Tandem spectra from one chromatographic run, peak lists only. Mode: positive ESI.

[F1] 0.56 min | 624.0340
393.969|341
413.978|274
415.972|252
455.989|240
475.993|278
477.989|485
540.006|1191
541.006|204
558.015|447
622.029|10000
624.033|250

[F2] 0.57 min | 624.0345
393.970|365
415.972|215
455.987|265
475.993|260
477.988|527
540.005|1190
558.016|438
622.029|10000
624.034|242

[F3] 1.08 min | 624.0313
393.969|392
413.975|242
415.971|227
455.987|314
475.991|288
477.989|587
540.005|1360
558.015|485
622.029|10000
624.034|250

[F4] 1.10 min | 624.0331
393.971|359
413.976|269
455.987|292
475.991|324
477.989|506
540.004|1377
558.016|383
622.028|10000
624.033|309

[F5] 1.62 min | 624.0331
393.969|442
413.977|227
455.988|300
475.993|294
477.988|586
540.005|1265
541.006|225
558.016|437
622.029|10000
624.032|293

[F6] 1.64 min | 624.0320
331.953|209
393.969|349
413.976|214
455.985|297
475.992|323
477.988|521
540.005|1213
558.014|550
622.029|10000
624.035|311

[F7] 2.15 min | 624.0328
393.969|294
413.976|235
455.987|315
475.993|309
477.988|543
540.006|1309
558.015|435
622.029|10000
624.032|241

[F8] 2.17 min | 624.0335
331.955|205
393.970|348
413.977|266
415.971|222
455.986|292
475.992|342
477.988|746
540.005|1309
558.015|422
622.029|10000
624.032|245

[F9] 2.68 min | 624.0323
331.954|218
393.970|333
415.972|269
455.986|272
475.992|303
477.990|506
540.006|1277
558.014|449
622.029|10000
624.034|244

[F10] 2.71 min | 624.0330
393.970|341
413.976|250
455.987|351
475.992|369
477.989|505
540.005|1353
541.007|202
558.017|509
622.029|10000
624.034|244

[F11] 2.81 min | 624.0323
331.954|223
393.972|291
415.972|301
455.988|269
475.995|261
477.989|640
540.005|1305
558.016|518
622.029|10000
624.033|220

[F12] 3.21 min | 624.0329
331.954|263
393.970|367
413.977|219
455.989|331
475.993|326
477.987|620
540.005|1338
558.015|498
622.030|10000
624.031|275

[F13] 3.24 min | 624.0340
331.952|236
393.971|323
413.977|247
415.972|227
455.987|356
475.993|369
477.988|488
540.006|1312
541.009|210
558.016|556
622.029|10000
624.034|311

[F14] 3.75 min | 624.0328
331.953|224
351.959|215
393.970|376
413.976|293
455.986|347
475.993|324
477.990|586
540.006|1324
541.008|216
558.017|410
622.030|10000
624.034|250

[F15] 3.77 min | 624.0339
331.953|243
393.972|348
413.977|222
415.972|313
455.987|231
475.992|334
477.989|655
540.005|1368
558.016|501
622.030|10000
624.031|309

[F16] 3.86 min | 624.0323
393.970|394
413.977|300
415.973|237
455.986|230
475.993|394
477.987|573
540.005|1469
558.016|475
622.029|10000
624.033|299

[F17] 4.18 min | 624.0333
393.969|348
413.977|290
455.985|307
475.992|289
477.989|503
540.006|1271
541.010|212
558.016|428
622.029|10000
624.032|260

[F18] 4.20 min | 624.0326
331.954|209
393.970|311
413.978|286
415.971|282
455.986|298
475.991|511
477.988|552
540.006|1381
541.010|283
558.013|459
622.029|10000
624.033|246

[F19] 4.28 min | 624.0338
393.969|443
413.976|224
415.973|267
455.986|338
475.992|345
477.989|658
540.005|1420
541.006|248
558.016|488
622.029|10000
624.030|297

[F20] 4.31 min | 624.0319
393.969|265
413.977|214
415.971|201
455.986|282
475.995|396
477.989|578
540.005|1310
541.006|211
558.015|526
622.029|10000
624.034|303

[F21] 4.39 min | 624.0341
351.960|202
393.970|327
413.978|228
415.971|249
455.988|239
475.991|295
477.989|506
540.005|1311
558.015|418
622.029|10000
624.035|253

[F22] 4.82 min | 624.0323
331.954|202
393.971|391
413.975|271
415.974|295
455.987|270
475.994|234
477.987|570
540.005|1472
558.015|511
622.029|10000
624.031|333

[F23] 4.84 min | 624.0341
331.954|222
393.970|341
413.977|207
415.971|224
455.986|278
475.994|337
477.989|573
540.005|1354
558.013|455
622.029|10000
624.033|302

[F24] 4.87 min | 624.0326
331.955|206
393.971|340
413.976|217
415.971|240
455.986|345
475.994|363
477.990|632
540.005|1448
541.008|251
558.015|649
622.029|10000
624.035|294

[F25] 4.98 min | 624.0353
331.956|226
393.970|446
413.976|251
455.986|292
475.995|307
477.990|514
540.006|1313
558.015|589
622.029|10000
624.035|269

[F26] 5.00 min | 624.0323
393.971|311
413.977|242
415.972|225
455.988|319
475.992|315
477.989|712
540.006|1294
541.006|213
558.014|484
622.029|10000
624.034|329

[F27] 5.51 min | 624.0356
393.970|421
413.975|245
455.987|308
475.991|392
477.989|508
540.006|1346
558.018|503
622.029|10000
624.033|246

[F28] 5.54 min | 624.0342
393.968|322
413.976|233
415.971|226
455.986|303
475.993|341
477.988|507
540.005|1533
558.015|418
622.029|10000
624.034|282

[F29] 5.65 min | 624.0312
287.948|201
351.962|264
393.970|309
413.973|208
455.988|396
475.993|405
477.987|715
540.006|1609
558.015|545
622.029|10000
624.034|313

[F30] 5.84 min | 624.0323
331.956|223
393.970|329
413.978|209
415.971|223
455.988|259
475.992|284
477.990|510
540.005|1450
541.008|201
558.014|522
622.029|10000
624.034|209

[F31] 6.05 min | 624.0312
393.970|434
415.972|203
455.989|317
475.993|326
477.989|424
540.005|1377
558.016|433
622.029|10000
624.034|258

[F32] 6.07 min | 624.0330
393.970|360
413.977|249
415.971|238
455.987|334
475.992|472
477.990|537
540.006|1310
541.008|241
558.018|424
622.029|10000
624.033|257

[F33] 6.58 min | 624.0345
331.951|277
351.958|208
393.970|369
413.978|285
415.972|219
455.985|374
475.994|365
477.988|602
540.006|1577
541.004|248
558.016|431
622.029|10000
624.032|287

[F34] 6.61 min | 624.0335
393.970|409
413.977|255
415.972|304
455.987|331
475.991|426
477.989|577
540.006|1401
541.006|216
558.015|753
622.029|10000
624.030|290

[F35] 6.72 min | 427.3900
111.983|1119
115.964|1229
126.017|1046
136.946|1027
151.109|1064
151.946|1046
174.983|1046
176.991|1302
184.954|1248
201.050|991
222.165|1248
233.910|1064
234.905|1046
252.828|1211
284.939|1119
315.965|1138
322.778|1321
324.328|10000
324.376|1009
325.328|2422
327.185|1467
344.033|1467
350.966|1101
364.875|1156
368.865|1046
382.721|1357
383.966|1027
408.848|1046

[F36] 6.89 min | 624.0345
393.971|328
413.976|315
415.974|296
455.987|408
475.994|430
477.987|617
540.006|1655
558.015|550
622.029|10000
624.031|302

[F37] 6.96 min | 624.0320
393.969|340
413.976|306
415.971|296
455.990|417
475.990|406
477.989|819
540.006|1506
558.015|467
622.029|10000
624.032|259

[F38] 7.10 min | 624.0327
331.954|224
393.972|280
415.972|307
455.986|309
475.996|308
477.989|507
540.005|1212
558.015|487
622.030|10000
624.033|248

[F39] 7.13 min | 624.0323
331.954|206
393.971|323
455.990|251
475.992|304
477.990|623
540.005|1339
541.008|308
558.018|450
622.029|10000
624.031|251

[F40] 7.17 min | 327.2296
105.070|995
115.962|1208
119.084|1190
141.000|1030
142.980|1048
147.066|1279
151.953|1030
159.966|1155
166.014|1066
174.900|1722
180.120|1155
181.004|959
191.108|1190
192.881|1190
194.043|1119
217.852|1172
218.204|1119
238.883|1083
250.033|995
263.895|1066
265.891|1048
267.128|1226
275.219|977
279.044|995
285.288|995
286.959|1136
313.169|1261
327.229|10000

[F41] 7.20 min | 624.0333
331.953|241
393.970|386
413.975|314
415.970|219
455.988|387
475.993|374
477.989|645
540.006|1553
558.016|605
622.029|10000
624.033|295

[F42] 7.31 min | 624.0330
393.970|335
413.975|209
415.971|254
455.989|249
475.993|388
477.988|547
540.006|1274
541.008|218
558.017|610
622.029|10000
624.033|256

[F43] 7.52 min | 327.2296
112.988|416
121.068|540
149.020|387
163.909|474
184.886|445
187.105|496
200.093|394
207.878|423
210.876|445
212.882|445
215.885|744
218.889|445
220.865|387
228.903|445
230.870|489
231.868|416
233.910|430
238.876|387
243.887|1145
244.877|620
263.850|489
273.132|423
283.163|423
285.180|496
303.179|569
307.162|423
324.194|481
327.228|10000

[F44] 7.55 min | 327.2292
105.067|600
116.107|711
118.919|517
119.975|573
135.991|600
137.097|526
140.085|582
143.113|600
155.959|508
165.091|536
167.149|526
181.068|526
184.885|508
188.021|508
190.872|536
210.884|693
222.861|619
223.869|794
227.144|582
228.899|536
232.893|665
233.903|665
235.902|739
247.875|536
261.895|517
270.128|619
285.889|517
327.230|10000

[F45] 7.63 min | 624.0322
331.954|251
393.970|422
413.975|308
415.974|241
455.988|266
475.991|440
477.988|615
540.005|1508
541.009|288
558.015|470
622.029|10000
624.031|263

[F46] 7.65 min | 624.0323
331.954|204
393.968|487
413.975|240
415.970|286
455.987|374
475.991|374
477.988|612
540.005|1345
541.005|294
558.015|572
622.029|10000
624.029|265

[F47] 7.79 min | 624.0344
393.970|370
413.975|259
455.986|253
475.993|322
477.989|562
540.004|1290
541.005|209
558.016|410
622.029|10000
624.032|266

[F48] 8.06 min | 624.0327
393.969|394
415.974|257
455.986|311
475.993|413
477.988|554
540.005|1309
558.016|389
622.029|10000
624.035|286

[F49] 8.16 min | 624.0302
331.956|250
393.968|540
413.976|360
415.972|228
455.986|340
475.993|369
477.989|641
540.005|1439
541.009|269
558.015|528
622.029|10000
624.036|306

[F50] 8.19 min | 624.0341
331.952|218
393.970|386
413.977|223
415.974|271
455.988|289
475.992|539
477.989|619
540.007|1357
558.015|552
622.028|10000
624.034|293

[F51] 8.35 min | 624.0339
331.953|231
393.971|312
413.977|206
415.971|262
455.986|303
475.993|410
477.988|620
540.005|1310
541.009|236
558.015|406
622.029|10000
624.036|297

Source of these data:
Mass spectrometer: maXis
Sample: run type: blank; method: aqueous extract, maXis
Study: Human dataset
MassIVE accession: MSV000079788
